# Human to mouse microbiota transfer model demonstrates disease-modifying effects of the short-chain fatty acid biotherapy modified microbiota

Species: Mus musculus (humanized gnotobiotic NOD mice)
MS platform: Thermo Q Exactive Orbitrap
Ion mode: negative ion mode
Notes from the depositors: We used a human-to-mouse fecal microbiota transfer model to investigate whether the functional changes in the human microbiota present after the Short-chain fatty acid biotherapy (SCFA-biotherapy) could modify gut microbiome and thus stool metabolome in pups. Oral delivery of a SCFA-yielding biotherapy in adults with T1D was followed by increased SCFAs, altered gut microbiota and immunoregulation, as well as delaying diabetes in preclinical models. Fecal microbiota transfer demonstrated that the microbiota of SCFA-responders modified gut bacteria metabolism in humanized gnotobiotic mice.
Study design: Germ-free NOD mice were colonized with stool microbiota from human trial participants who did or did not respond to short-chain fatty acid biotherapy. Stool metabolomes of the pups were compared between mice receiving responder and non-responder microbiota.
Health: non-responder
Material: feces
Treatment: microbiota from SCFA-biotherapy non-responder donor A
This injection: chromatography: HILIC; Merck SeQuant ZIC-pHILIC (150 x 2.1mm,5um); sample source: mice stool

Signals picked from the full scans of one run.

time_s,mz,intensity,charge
349,307.0709,7.7e5,-
349,301.0561,6.7e5,-
349,351.1555,3.0e5,-
349,407.1464,2.7e5,-
349,276.0536,2.6e5,-
350,201.1243,6.2e5,-
350,229.1553,3.7e5,-
350,212.0561,3.2e5,-
350,216.0334,3.2e5,-
350,288.1555,2.6e5,-
350,273.1706,2.6e5,-
350,199.0974,2.5e5,-
350,263.0702,2.4e5,-
350,394.1135,2.3e5,-
350,344.2158,2.3e5,-
350,504.3407,2.2e5,-
351,231.1346,4.3e5,-
351,181.0504,3.9e5,-
351,193.0506,3.3e5,-
351,164.0351,3.1e5,-
351,143.0712,2.8e5,-
351,277.0712,2.7e5,-
351,320.0776,2.6e5,-
351,136.0402,2.2e5,-
351,150.0194,2.1e5,-
351,259.1301,2.1e5,-
351,255.0176,2.1e5,-
351,291.0865,2.1e5,-
352,192.0664,5.8e5,-
352,380.1343,3.6e5,-
352,465.3227,3.6e5,-
352,193.0169,2.9e5,-
352,335.1249,2.8e5,-
352,351.1079,2.6e5,-
352,197.0819,2.5e5,-
352,242.6084,2.5e5,-
352,213.0874,2.4e5,-
352,219.6016,2.4e5,-
352,155.0711,2.4e5,-
352,362.1239,2.4e5,-
352,261.1136,2.3e5,-
352,350.2051,2.2e5,-
353,217.0716,4.1e5,-
353,150.0558,2.3e5,-
354,255.0661,8.4e5,-
354,144.0452,5.4e5,-
354,326.1238,2.7e5,-
354,247.0822,2.6e5,-
354,197.0926,2.3e5,-
354,363.1094,2.1e5,-
355,339.1069,2.2e5,-
355,504.1767,3.2e5,-
355,299.0744,2.6e5,-
355,153.0191,2.2e5,-
355,359.1228,2.2e5,-
355,233.0928,2.1e5,-
356,184.0612,1.2e6,-
356,380.0986,2.4e5,-
356,363.2172,2.0e5,-
357,215.0485,1.4e6,-
357,158.0820,6.5e5,-
357,236.0924,2.4e5,-
357,280.1183,2.3e5,-
357,267.0993,2.0e5,-
358,286.0928,4.4e5,-
358,240.0599,2.8e5,-
359,415.1781,2.1e5,-
360,101.0606,2.1e6,-
360,301.0923,2.4e5,-
360,207.0664,2.3e5,-
361,247.1188,7.1e5,-
361,367.1507,2.1e5,-
361,205.0714,2.1e5,-
362,130.0871,3.5e5,-
362,304.0822,2.4e5,-
363,266.1032,2.5e5,-
363,377.1346,2.3e5,-
364,182.0821,2.8e5,-
364,121.0581,2.3e5,-
365,287.1280,4.5e5,-
366,597.1446,3.9e5,-
366,202.0721,2.2e5,-
366,228.0506,2.1e5,-
366,246.0985,2.0e5,-
367,163.0399,2.7e5,-
367,340.1030,2.5e5,-
367,305.1060,2.4e5,-
367,153.0555,2.2e5,-
367,321.1451,2.1e5,-
367,143.0712,2.1e5,-
367,116.0503,2.0e5,-
368,315.0714,2.1e5,-
368,365.0857,2.1e5,-
368,322.1296,2.1e5,-
369,267.0297,1.4e6,-
369,243.1240,8.8e5,-
369,315.1438,2.1e5,-
370,112.9854,1.9e6,-
370,298.0691,4.3e5,-
370,271.0304,2.4e5,-
370,276.0538,2.3e5,-
370,337.1401,2.3e5,-
370,332.1140,2.2e5,-
370,249.0421,2.0e5,-
371,123.0449,2.7e5,-
371,123.0086,2.5e5,-
372,189.0766,3.9e5,-
372,150.0194,3.3e5,-
372,297.0972,3.3e5,-
372,171.0297,2.4e5,-
372,211.0719,2.2e5,-
373,273.0650,5.5e5,-
373,194.0475,3.9e5,-
373,284.0773,2.8e5,-
374,121.0293,1.4e6,1
374,324.0801,2.6e5,-
375,268.0328,2.6e5,-
375,276.0180,2.1e5,-
375,351.1073,2.0e5,-
376,174.0227,2.4e5,-
376,242.0663,4.4e5,-
376,203.0559,4.2e5,-
376,188.0926,2.8e5,-
376,193.0169,2.7e5,-
376,382.1614,2.3e5,-
377,285.0403,2.1e5,-
379,581.2781,2.7e5,-
384,144.9752,1.1e6,-
386,100.9854,2.3e6,-
386,282.6397,9.1e5,-
387,290.1357,2.3e6,-
387,87.0449,1.6e6,-
390,87.0449,1.6e6,-
390,290.6372,7.6e5,-
393,140.9780,2.0e5,-
397,565.2829,2.9e5,-
397,162.9598,2.2e5,-
397,291.1381,2.0e5,-
405,228.9314,2.7e5,-
405,206.9497,2.2e5,-
408,424.2464,3.4e5,-
410,287.6114,2.2e5,-
411,188.9390,5.4e5,-
416,245.5644,4.9e5,-
417,122.9674,4.9e5,-
419,184.9676,4.5e5,-
419,166.9571,3.9e5,-
421,376.9966,6.0e5,1
424,106.0408,9.8e5,-
426,465.3018,2.7e5,-
428,536.2648,3.7e5,-
429,94.9804,1.6e6,-
430,135.9707,8.0e5,-
433,367.1016,2.4e5,-
434,228.2046,3.2e5,-
435,171.1387,2.3e5,-
436,108.9960,4.8e5,-
437,143.1074,9.3e5,-
437,172.0613,2.8e5,-
439,159.0297,2.9e5,-
439,191.0016,2.5e5,-
439,122.0245,2.0e5,-
441,227.2012,1.9e6,-
441,156.0664,5.3e5,-
441,154.9806,3.1e5,-
441,103.0398,2.1e5,-
442,94.9804,1.8e6,-
442,313.1076,4.3e5,-
442,322.1157,2.6e5,-
442,183.0296,2.1e5,-
443,106.0408,2.0e6,-
443,283.1134,8.9e5,-
443,515.3262,3.6e5,-
443,114.0558,3.3e5,-
443,339.1555,3.3e5,-
443,590.3069,2.3e5,-
443,283.1882,3.9e5,-
443,304.0805,2.5e5,-
444,283.1196,6.9e5,-
444,189.0766,2.8e5,-
444,157.0506,2.5e5,-
444,232.0279,2.2e5,-
444,367.2482,2.2e5,-
444,241.0352,2.1e5,-
445,605.4044,6.4e5,-
445,393.0628,4.0e5,-
445,429.2608,3.8e5,-
445,392.0986,3.5e5,-
445,409.1755,2.7e5,-
446,87.0449,2.5e6,1
446,100.9854,1.6e6,-
446,283.2639,1.4e6,-
446,283.1785,7.6e5,-
446,267.0296,6.6e5,-
446,498.2889,5.3e5,-
446,299.0558,3.5e5,-
446,118.0587,3.0e5,-
447,255.1332,3.6e5,-
448,199.1699,5.3e5,-
448,221.1542,4.1e5,-
449,281.1294,2.2e6,2
449,294.1476,1.0e6,-
449,292.1468,5.4e5,-
449,526.3658,5.2e5,-
449,157.1230,5.0e5,-
450,378.1998,2.6e6,-
450,214.0937,1.3e6,2
450,500.3093,1.0e6,-
450,221.0122,8.5e5,-
450,112.9853,8.2e5,-
450,282.1022,7.4e5,-
450,315.0982,7.1e5,-
450,292.9969,6.3e5,-
450,225.1131,5.9e5,-
450,446.1565,5.8e5,-
450,335.2218,4.6e5,-
450,174.0783,4.6e5,-
450,426.2939,4.3e5,-
450,229.1550,4.2e5,-
450,279.1232,4.0e5,-
451,219.6016,1.4e6,-
451,256.0645,1.2e6,-
451,410.2890,1.1e6,-
451,129.0918,6.6e5,-
451,371.1616,6.5e5,-
451,318.1417,5.6e5,-
451,381.1917,5.4e5,-
451,87.6748,5.4e5,-
451,217.1078,5.1e5,-
451,327.2168,5.1e5,-
451,117.0189,4.8e5,-
451,239.1399,4.6e5,-
451,130.9309,4.2e5,-
451,429.1955,4.2e5,-
452,116.9343,2.0e6,-
452,232.0593,1.6e6,-
452,255.0178,1.3e6,-
452,273.1703,8.9e5,-
452,493.1605,6.3e5,-
452,209.0121,6.2e5,-
452,87.6725,5.7e5,-
452,244.6057,5.5e5,-
452,91.0217,4.4e5,-
453,316.1350,1.7e6,-
453,403.0959,1.3e6,-
453,125.8994,9.0e5,-
453,274.0023,8.6e5,-
453,376.9968,8.4e5,-
453,145.0507,5.0e5,-
453,283.0825,4.7e5,-
453,127.0397,4.3e5,-
454,123.9018,1.9e6,-
454,487.3065,1.9e6,-
455,154.0871,1.8e6,-
456,287.1285,2.8e6,-
456,228.0508,2.7e6,-
456,279.1232,2.6e6,-
456,221.0832,2.5e6,-
456,214.0719,2.5e6,-
456,209.0454,2.3e6,-
456,235.0276,2.2e6,-
456,265.1445,2.1e6,-
456,351.0386,1.8e6,-
456,189.0766,1.8e6,-
456,349.1396,1.5e6,-
457,318.0659,2.7e6,-
457,471.2407,2.6e6,-
457,311.0768,2.5e6,-
457,504.1764,2.5e6,-
457,231.1347,2.5e6,-
457,244.0824,2.4e6,-
457,126.0557,2.4e6,-
457,303.6066,2.3e6,-
457,293.1503,2.3e6,-
457,489.2377,2.2e6,-
457,229.1081,2.1e6,-
457,123.0449,2.1e6,-
457,345.0980,2.1e6,-
457,380.1329,2.0e6,-
457,376.1037,1.9e6,-
457,235.0610,1.8e6,-
457,343.0825,1.7e6,-
457,224.6081,1.6e6,-
457,109.0293,1.5e6,-
457,301.0930,1.5e6,-
457,183.0661,1.4e6,-
457,236.0919,1.3e6,-
457,123.0562,1.1e6,-
458,389.1628,2.7e6,-
458,246.0982,2.7e6,-
458,341.0871,2.6e6,-
458,180.0663,2.5e6,-
458,327.0986,2.4e6,-
458,204.0912,2.3e6,-
458,266.0664,2.3e6,-
458,295.1296,2.3e6,-
458,280.0817,2.3e6,-
458,175.0609,2.2e6,-
458,292.0828,2.2e6,-
458,247.0822,2.2e6,-
458,478.2925,2.1e6,-
458,154.0621,2.1e6,-
458,128.0351,2.0e6,-
458,208.0613,2.0e6,-
458,209.0815,1.9e6,-
458,124.0401,1.9e6,-
458,363.1799,1.9e6,-
458,353.0863,1.8e6,-
458,197.0925,1.8e6,-
458,421.1603,1.8e6,-
458,201.1143,1.7e6,-
458,167.0347,1.7e6,-
458,237.0771,1.7e6,-
458,348.1092,1.7e6,-
458,195.0768,1.7e6,-
458,304.0833,1.7e6,-
458,289.1654,1.7e6,-
458,265.1196,1.7e6,-
458,278.1020,1.6e6,-
458,329.6073,1.5e6,-
458,380.1809,1.3e6,-
459,213.0765,2.7e6,-
459,225.0873,2.7e6,-
459,286.0921,2.7e6,-
459,195.0858,2.6e6,-
459,334.0931,2.5e6,-
459,194.0480,2.4e6,-
459,325.0922,2.4e6,-
459,353.1714,2.4e6,-
459,389.1916,2.4e6,-
459,639.1553,2.3e6,-
459,343.1020,2.2e6,-
459,96.9597,2.2e6,-
459,172.6123,2.1e6,-
459,313.0917,2.1e6,-
459,255.1235,2.1e6,-
459,413.1122,2.0e6,-
459,255.0511,2.0e6,-
459,466.2928,1.9e6,-
459,465.3218,1.9e6,-
459,115.0398,1.9e6,-
459,182.0456,1.8e6,-
459,129.0554,1.8e6,-
459,274.0381,1.8e6,-
459,366.1191,1.7e6,-
459,266.1032,1.7e6,-
459,320.0773,1.5e6,-
459,222.0783,1.5e6,-
459,262.0721,1.5e6,-
459,197.0819,1.3e6,-
460,270.0977,2.7e6,-
460,241.0353,2.7e6,-
460,305.0878,2.7e6,-
460,324.1086,2.6e6,-
460,212.0560,2.5e6,-
460,295.0817,2.5e6,-
460,159.0296,2.5e6,-
460,322.0930,2.4e6,-
460,225.0403,2.3e6,-
460,393.0821,2.3e6,-
460,391.1761,2.2e6,-
460,176.0376,2.1e6,-
460,221.0663,2.0e6,-
460,395.0975,1.9e6,-
460,119.0169,1.9e6,-
460,219.0675,1.9e6,-
460,281.0663,1.8e6,-
460,339.1555,1.8e6,-
460,182.0823,1.8e6,-
460,150.0972,1.8e6,-
460,143.0347,1.7e6,-
460,212.0927,1.6e6,-
460,101.0242,1.6e6,-
460,186.0226,1.5e6,-
460,174.0227,1.5e6,-
460,153.0556,1.5e6,-
460,141.0191,1.5e6,-
460,135.0449,1.2e6,-
461,210.0407,2.6e6,-
461,139.0398,2.6e6,-
461,269.0918,2.5e6,-
461,247.1185,2.4e6,-
461,221.0121,2.2e6,-
461,303.0718,2.1e6,-
461,220.0724,1.7e6,-
461,144.0664,1.6e6,-
461,355.1024,1.6e6,-
461,395.2065,1.3e6,-
462,256.0823,2.1e6,-
462,409.0581,1.9e6,-
462,285.0611,1.8e6,-
462,609.1445,1.5e6,-
462,145.0504,1.4e6,-
462,230.0664,1.3e6,-
462,147.0297,1.3e6,-
462,170.0457,1.1e6,-
462,133.0504,8.8e5,-
462,178.0257,8.4e5,-
462,174.0971,1.6e6,-
463,168.0666,1.8e6,-
